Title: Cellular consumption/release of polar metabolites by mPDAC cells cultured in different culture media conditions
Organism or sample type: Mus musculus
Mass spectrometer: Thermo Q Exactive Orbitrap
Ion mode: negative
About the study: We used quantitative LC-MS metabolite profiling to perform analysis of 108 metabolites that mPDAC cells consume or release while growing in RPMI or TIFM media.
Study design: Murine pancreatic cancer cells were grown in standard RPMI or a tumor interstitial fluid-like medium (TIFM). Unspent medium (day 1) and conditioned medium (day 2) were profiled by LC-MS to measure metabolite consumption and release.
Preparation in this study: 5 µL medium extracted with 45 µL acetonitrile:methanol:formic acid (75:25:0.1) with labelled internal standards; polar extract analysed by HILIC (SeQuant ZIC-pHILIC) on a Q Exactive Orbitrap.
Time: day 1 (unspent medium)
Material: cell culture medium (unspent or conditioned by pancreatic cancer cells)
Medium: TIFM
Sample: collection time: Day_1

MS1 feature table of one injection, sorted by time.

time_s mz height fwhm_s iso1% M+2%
134 708.598 4.8e4 15 - -
134 221.157 3.5e4 19 - -
134 395.751 3.5e4 6 - -
134 146.693 3.2e4 11 - -
136 556.331 2.2e5 21 - -
136 437.244 8.2e4 11 - -
136 255.265 3.2e4 9 - -
137 76.971 1.1e5 8 - -
137 511.225 1.1e5 24 - -
137 604.330 8.8e4 20 - -
137 77.015 8.5e4 7 - -
137 221.084 6.5e4 5 - -
137 112.053 6.2e4 51 - -
137 606.418 3.9e4 15 - -
138 539.256 1.2e5 18 - -
138 403.024 5.1e4 7 - -
138 199.002 2.9e4 25 - -
138 80.141 2.3e4 11 - -
139 148.954 2.1e5 11 - -
139 115.004 3.8e4 11 - -
139 119.312 3.3e4 12 - -
139 160.951 3.2e4 13 - -
139 463.852 2.9e4 11 - -
139 71.014 2.5e4 14 - -
139 117.436 2.1e4 11 - -
140 340.995 5.3e4 7 - -
140 199.009 4.7e4 7 - -
140 156.068 4.6e4 12 - -
140 235.123 2.3e4 14 - -
140 177.094 2.3e4 9 - -
141 242.178 5.3e4 11 - -
141 131.036 3.8e4 8 - -
141 523.381 2.7e4 23 - -
141 178.967 2.6e4 13 - -
141 237.872 2.4e4 15 - -
143 282.101 2.2e4 6 - -
144 159.086 2.0e5 8 - -
144 448.311 1.2e5 13 33 -
144 123.990 5.3e4 38 - -
144 225.010 5.1e4 12 - -
